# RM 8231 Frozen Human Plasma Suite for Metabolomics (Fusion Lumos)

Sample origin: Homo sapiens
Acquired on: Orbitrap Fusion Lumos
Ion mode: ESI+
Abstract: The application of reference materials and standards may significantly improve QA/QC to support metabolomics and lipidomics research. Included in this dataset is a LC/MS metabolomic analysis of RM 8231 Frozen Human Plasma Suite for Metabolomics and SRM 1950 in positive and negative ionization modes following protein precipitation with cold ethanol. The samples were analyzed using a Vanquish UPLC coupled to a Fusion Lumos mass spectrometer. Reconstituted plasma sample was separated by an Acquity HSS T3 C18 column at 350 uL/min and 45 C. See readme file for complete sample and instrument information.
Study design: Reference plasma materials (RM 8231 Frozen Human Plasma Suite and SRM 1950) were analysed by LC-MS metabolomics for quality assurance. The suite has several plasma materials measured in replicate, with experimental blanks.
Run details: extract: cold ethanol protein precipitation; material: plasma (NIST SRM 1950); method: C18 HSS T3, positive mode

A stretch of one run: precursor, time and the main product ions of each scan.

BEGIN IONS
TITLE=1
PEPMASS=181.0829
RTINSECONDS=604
56.964 89
84.959 999
102.970 121
124.050 104
149.023 181
163.038 98
END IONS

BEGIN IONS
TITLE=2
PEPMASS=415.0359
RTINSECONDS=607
73.046 691
91.057 856
313.203 155
326.965 60
331.215 88
344.975 999
415.035 220
END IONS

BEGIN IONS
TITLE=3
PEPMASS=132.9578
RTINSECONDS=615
56.942 120
68.982 487
72.937 62
86.992 805
91.023 56
104.907 86
105.003 999
105.069 85
119.018 169
123.013 143
END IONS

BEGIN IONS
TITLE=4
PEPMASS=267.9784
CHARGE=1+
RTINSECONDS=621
117.057 776
143.072 356
145.051 126
169.051 71
187.062 43
197.973 78
225.968 999
267.978 117
END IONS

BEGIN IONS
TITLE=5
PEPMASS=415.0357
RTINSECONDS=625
73.046 681
91.057 909
313.204 156
326.966 72
331.215 96
344.975 999
415.036 221
END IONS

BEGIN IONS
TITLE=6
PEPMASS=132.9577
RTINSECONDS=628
56.942 114
68.982 492
72.937 66
86.992 772
91.023 50
101.008 43
104.907 81
105.003 999
105.069 87
119.018 170
123.013 141
END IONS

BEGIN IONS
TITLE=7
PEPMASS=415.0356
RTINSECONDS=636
73.046 710
91.057 935
107.966 52
295.194 43
313.204 214
326.967 86
331.214 92
344.975 999
399.006 40
415.035 197
END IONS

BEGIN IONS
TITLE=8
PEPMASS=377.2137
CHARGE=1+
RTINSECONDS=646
72.080 117
79.986 62
287.142 56
318.068 53
344.974 93
377.214 999
END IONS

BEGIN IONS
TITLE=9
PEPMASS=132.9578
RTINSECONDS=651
56.942 135
68.982 495
72.937 60
86.992 800
90.947 45
91.023 58
104.907 82
105.003 999
105.069 94
119.018 190
123.013 148
END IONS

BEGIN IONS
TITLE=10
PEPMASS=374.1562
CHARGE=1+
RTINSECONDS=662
148.050 351
148.086 85
176.081 999
374.155 450
END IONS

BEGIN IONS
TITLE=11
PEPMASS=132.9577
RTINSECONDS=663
56.942 130
68.982 486
72.937 71
86.992 779
91.023 54
104.907 86
105.003 999
105.069 85
119.018 158
123.013 154
END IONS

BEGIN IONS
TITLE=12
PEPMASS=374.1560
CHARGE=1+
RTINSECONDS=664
148.050 349
148.086 82
176.081 999
374.155 465
END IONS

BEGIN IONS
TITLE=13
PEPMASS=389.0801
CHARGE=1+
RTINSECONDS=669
56.964 283
188.037 756
206.048 822
214.017 44
224.059 98
232.027 196
250.038 999
268.048 639
389.080 103
END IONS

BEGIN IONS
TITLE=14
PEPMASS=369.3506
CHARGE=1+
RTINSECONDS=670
73.046 105
84.080 112
91.057 120
107.052 48
221.106 999
222.110 88
247.122 75
269.073 47
285.009 88
322.154 349
323.157 44
END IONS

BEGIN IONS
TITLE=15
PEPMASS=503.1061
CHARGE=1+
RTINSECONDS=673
73.046 289
91.057 308
107.966 64
149.044 349
167.055 675
239.094 179
264.268 52
281.050 105
283.030 61
299.061 999
344.975 304
359.027 155
415.036 141
END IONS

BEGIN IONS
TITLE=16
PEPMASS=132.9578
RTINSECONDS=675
56.942 119
68.982 501
72.937 66
86.992 808
91.023 51
91.054 42
101.008 42
104.907 75
105.003 999
105.069 81
119.018 181
123.013 152
END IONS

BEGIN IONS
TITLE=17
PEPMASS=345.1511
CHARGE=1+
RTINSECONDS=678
58.949 169
84.959 781
123.041 999
137.057 348
197.078 714
206.210 190
284.918 237
345.152 302
END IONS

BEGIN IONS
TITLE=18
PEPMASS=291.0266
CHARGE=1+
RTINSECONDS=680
62.981 83
84.959 36
125.935 809
188.080 104
211.070 592
291.026 999
END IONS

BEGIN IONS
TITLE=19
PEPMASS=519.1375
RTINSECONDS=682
73.046 201
91.057 239
107.966 40
149.044 217
167.054 446
223.063 46
225.042 72
239.094 74
281.051 103
283.030 79
299.061 999
344.975 259
359.027 100
415.036 113
END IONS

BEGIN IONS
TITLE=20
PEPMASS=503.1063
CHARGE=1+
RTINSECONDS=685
73.046 268
91.057 310
107.966 53
149.044 340
167.054 684
239.094 155
264.267 41
281.051 102
283.029 61
299.060 999
344.975 313
359.027 126
415.035 148
END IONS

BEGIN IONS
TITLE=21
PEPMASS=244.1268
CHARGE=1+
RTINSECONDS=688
57.070 123
84.959 116
117.980 41
153.027 99
154.924 42
170.054 999
171.819 45
188.064 72
204.149 43
230.002 107
END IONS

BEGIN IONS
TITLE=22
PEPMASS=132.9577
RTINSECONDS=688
56.942 121
68.982 503
72.937 60
86.992 781
91.023 50
91.054 45
101.008 41
104.907 76
105.003 999
105.069 83
119.018 191
123.013 160
END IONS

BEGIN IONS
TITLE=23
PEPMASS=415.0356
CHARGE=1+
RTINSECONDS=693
73.046 631
80.947 44
91.057 869
107.966 44
295.194 58
313.204 179
326.966 62
331.215 119
344.975 999
415.036 194
END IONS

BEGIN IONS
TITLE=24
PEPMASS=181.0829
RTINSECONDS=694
56.964 87
84.959 999
102.970 118
124.050 47
149.023 122
163.038 57
END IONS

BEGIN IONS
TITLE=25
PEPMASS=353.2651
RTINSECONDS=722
56.964 215
67.054 253
69.070 168
72.080 633
81.069 404
83.017 231
121.101 195
236.184 220
339.219 656
353.266 999
END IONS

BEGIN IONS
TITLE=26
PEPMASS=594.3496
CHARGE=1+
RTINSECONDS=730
73.046 116
77.005 381
89.059 66
91.057 175
95.015 422
107.966 60
109.031 77
121.031 96
145.067 241
147.046 999
165.057 62
189.094 100
191.072 276
196.916 52
232.097 66
235.099 83
285.009 94
299.063 64
END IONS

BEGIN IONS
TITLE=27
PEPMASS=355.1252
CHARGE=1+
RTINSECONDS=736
73.046 38
84.080 161
85.084 44
91.057 47
210.036 200
211.040 400
221.106 112
222.110 327
248.125 56
253.078 243
254.081 877
280.097 187
355.128 999
END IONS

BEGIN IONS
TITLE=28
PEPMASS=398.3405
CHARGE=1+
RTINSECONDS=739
142.938 57
221.106 999
222.110 86
247.122 94
253.078 75
269.073 104
350.185 207
398.341 77
END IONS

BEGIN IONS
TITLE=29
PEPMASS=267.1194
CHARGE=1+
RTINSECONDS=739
57.069 41
81.069 54
95.085 41
197.106 208
211.122 47
212.093 59
225.101 999
239.117 310
END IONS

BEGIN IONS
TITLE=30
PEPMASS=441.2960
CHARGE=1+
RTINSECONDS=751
95.085 19
123.041 47
171.004 30
181.083 24
199.021 37
217.031 71
247.166 155
265.177 406
287.138 39
299.139 25
315.157 133
441.298 999
END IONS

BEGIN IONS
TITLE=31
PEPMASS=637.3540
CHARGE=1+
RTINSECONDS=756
86.096 48
184.072 91
224.064 110
313.150 46
335.132 133
461.322 999
END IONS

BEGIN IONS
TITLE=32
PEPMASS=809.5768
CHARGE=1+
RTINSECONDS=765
86.096 169
87.099 48
124.999 95
184.073 999
185.076 332
186.077 234
END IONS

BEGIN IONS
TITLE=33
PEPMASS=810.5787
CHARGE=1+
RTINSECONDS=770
60.080 45
86.096 214
87.099 57
124.999 114
184.073 999
185.076 417
186.077 411
187.080 94
END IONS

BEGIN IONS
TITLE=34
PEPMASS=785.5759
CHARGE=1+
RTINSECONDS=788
86.096 155
87.099 43
124.999 87
184.073 999
185.076 346
186.077 240
END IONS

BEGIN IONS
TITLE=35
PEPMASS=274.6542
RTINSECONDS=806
57.069 893
58.966 299
67.054 306
70.065 901
81.069 349
88.075 999
95.085 426
105.032 279
105.069 459
106.085 759
135.117 338
196.111 512
203.840 278
256.261 519
END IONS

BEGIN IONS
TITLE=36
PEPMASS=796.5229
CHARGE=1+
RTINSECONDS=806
71.073 75
86.096 524
124.999 67
162.955 475
184.073 999
185.074 69
296.276 50
END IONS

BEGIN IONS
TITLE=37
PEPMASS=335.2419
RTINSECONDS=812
149.022 184
303.216 314
321.226 999
335.240 43
END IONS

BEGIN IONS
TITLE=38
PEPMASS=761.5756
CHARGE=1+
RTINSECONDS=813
86.096 141
87.099 44
124.999 80
184.073 999
185.076 365
186.077 274
END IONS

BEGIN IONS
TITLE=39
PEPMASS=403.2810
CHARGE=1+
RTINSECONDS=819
55.054 78
57.070 86
67.054 54
69.069 131
79.054 44
81.069 146
83.085 63
93.069 96
95.085 118
107.085 109
109.101 59
121.101 60
125.095 96
147.116 52
149.023 116
149.132 62
385.309 109
403.281 999
END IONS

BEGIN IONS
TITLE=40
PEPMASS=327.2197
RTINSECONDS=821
56.964 257
295.194 212
313.204 999
327.220 54
END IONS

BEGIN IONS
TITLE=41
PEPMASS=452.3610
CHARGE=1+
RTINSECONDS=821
84.080 113
186.064 53
280.299 999
298.310 376
378.275 50
434.302 94
452.362 431
END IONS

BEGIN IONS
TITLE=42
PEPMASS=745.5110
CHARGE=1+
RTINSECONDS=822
86.096 71
146.981 185
184.073 348
295.195 207
313.204 999
313.242 64
331.215 532
369.230 175
387.242 73
415.236 246
621.481 78
END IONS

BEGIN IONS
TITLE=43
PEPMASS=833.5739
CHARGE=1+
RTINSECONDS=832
67.054 41
71.073 47
81.069 45
86.096 408
87.099 82
124.999 93
146.981 434
147.985 57
148.985 81
184.073 999
185.076 110
648.502 43
649.504 55
650.507 166
END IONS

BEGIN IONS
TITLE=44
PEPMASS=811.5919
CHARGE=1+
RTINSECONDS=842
60.080 44
86.096 182
124.999 95
184.073 999
185.076 314
186.077 223
END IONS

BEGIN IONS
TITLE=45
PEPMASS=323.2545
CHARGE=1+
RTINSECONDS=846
56.964 999
74.975 41
87.080 47
92.985 132
293.813 43
END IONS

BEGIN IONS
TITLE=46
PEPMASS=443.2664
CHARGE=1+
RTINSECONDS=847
323.225 300
341.235 999
355.251 52
359.246 281
397.262 48
END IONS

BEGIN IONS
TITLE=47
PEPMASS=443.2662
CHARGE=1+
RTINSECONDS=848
73.046 85
91.057 83
167.054 50
323.225 71
324.228 306
341.234 224
342.238 999
356.255 47
359.026 122
359.246 74
360.249 310
398.267 53
END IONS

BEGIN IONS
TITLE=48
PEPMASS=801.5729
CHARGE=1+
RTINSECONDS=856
86.096 143
124.999 66
184.073 999
323.226 69
341.236 236
359.246 54
443.267 44
END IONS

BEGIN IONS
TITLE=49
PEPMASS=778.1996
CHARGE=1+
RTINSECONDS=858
71.072 46
81.070 41
86.096 225
124.999 83
146.981 58
184.073 999
END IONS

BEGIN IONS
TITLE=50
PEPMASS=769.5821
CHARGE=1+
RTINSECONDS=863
86.096 214
124.999 95
184.073 999
185.076 312
186.077 235
END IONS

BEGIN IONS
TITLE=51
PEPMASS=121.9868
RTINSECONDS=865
57.934 999
59.940 61
79.054 46
107.971 163
END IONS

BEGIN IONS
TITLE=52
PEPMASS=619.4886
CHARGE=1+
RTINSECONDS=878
86.096 111
124.999 42
184.073 999
339.250 138
340.254 233
341.256 149
359.248 64
END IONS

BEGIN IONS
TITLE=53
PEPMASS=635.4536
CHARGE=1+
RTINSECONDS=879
264.268 69
265.271 93
266.274 57
337.204 169
355.215 612
373.225 999
387.240 69
391.235 49
635.456 161
END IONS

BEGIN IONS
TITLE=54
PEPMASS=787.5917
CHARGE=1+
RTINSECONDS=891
86.096 191
87.099 47
124.999 78
184.073 999
185.076 319
186.077 214
END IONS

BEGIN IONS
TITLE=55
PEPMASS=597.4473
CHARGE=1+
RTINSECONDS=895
52.013 47
67.054 82
81.069 166
93.069 57
95.085 122
107.085 50
109.101 65
119.085 51
195.099 103
207.010 43
216.978 50
253.320 47
377.804 51
424.440 58
579.436 62
597.450 999
END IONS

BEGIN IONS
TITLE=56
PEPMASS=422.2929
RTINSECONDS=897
84.959 173
374.273 52
376.288 288
392.283 114
394.298 999
412.309 48
422.293 229
END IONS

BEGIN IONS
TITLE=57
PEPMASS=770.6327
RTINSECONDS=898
86.096 139
124.999 76
184.073 999
185.076 242
186.077 96
END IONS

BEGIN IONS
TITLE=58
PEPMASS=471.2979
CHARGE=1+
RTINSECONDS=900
351.257 366
369.267 999
383.282 44
387.277 209
425.291 50
471.297 45
END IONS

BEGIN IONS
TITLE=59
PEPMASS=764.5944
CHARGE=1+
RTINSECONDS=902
60.080 43
86.096 195
87.099 71
124.999 91
184.073 999
185.076 411
186.077 468
187.080 101
END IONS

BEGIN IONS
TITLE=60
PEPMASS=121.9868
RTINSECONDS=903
57.934 999
59.940 64
79.054 46
94.064 47
107.971 156
END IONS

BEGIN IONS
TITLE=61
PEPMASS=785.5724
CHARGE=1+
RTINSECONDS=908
86.096 259
87.099 63
109.101 42
124.999 78
146.981 435
148.985 81
184.073 999
185.076 113
580.529 56
602.511 74
END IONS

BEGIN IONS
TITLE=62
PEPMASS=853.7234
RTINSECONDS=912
86.096 114
124.999 71
184.073 999
185.076 112
853.727 57
END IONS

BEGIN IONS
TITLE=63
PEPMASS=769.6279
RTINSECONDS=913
86.096 125
124.999 72
184.073 999
185.076 135
END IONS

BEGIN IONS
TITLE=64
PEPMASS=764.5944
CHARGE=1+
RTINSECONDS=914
60.080 45
86.096 169
87.099 54
124.999 82
184.073 999
185.076 399
186.077 400
187.080 82
END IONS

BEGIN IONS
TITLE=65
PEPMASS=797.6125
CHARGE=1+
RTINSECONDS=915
86.096 168
87.099 42
124.999 85
184.073 999
185.076 318
186.077 233
END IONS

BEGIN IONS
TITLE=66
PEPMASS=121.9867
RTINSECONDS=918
57.934 999
59.940 57
79.054 64
94.064 44
107.072 42
107.971 166
END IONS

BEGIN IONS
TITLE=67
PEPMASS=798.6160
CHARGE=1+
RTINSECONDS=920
86.096 153
124.999 84
184.073 999
185.076 138
186.077 134
END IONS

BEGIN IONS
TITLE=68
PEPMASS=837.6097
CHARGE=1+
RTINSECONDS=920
86.096 165
124.999 91
184.073 999
185.076 274
186.077 145
END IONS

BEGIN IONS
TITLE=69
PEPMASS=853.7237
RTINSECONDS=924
86.096 193
95.085 41
124.999 102
184.073 999
185.076 102
853.727 61
END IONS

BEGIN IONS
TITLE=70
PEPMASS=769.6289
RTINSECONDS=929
86.096 132
124.999 74
184.073 999
185.076 130
END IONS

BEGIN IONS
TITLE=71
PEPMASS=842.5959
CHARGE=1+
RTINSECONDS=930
81.070 41
85.028 42
86.096 83
95.085 48
184.073 416
250.252 115
262.252 999
264.268 205
280.263 102
518.489 46
END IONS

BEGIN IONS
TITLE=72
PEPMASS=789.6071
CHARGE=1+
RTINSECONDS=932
60.080 43
86.096 164
87.099 45
124.999 84
184.073 999
185.076 321
186.077 238
END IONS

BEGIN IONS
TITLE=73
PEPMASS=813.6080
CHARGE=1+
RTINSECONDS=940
60.080 45
86.096 163
87.099 40
124.999 87
184.073 999
185.076 334
186.077 225
END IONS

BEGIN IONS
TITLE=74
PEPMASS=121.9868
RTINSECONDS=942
57.934 999
59.940 66
79.054 48
107.971 166
END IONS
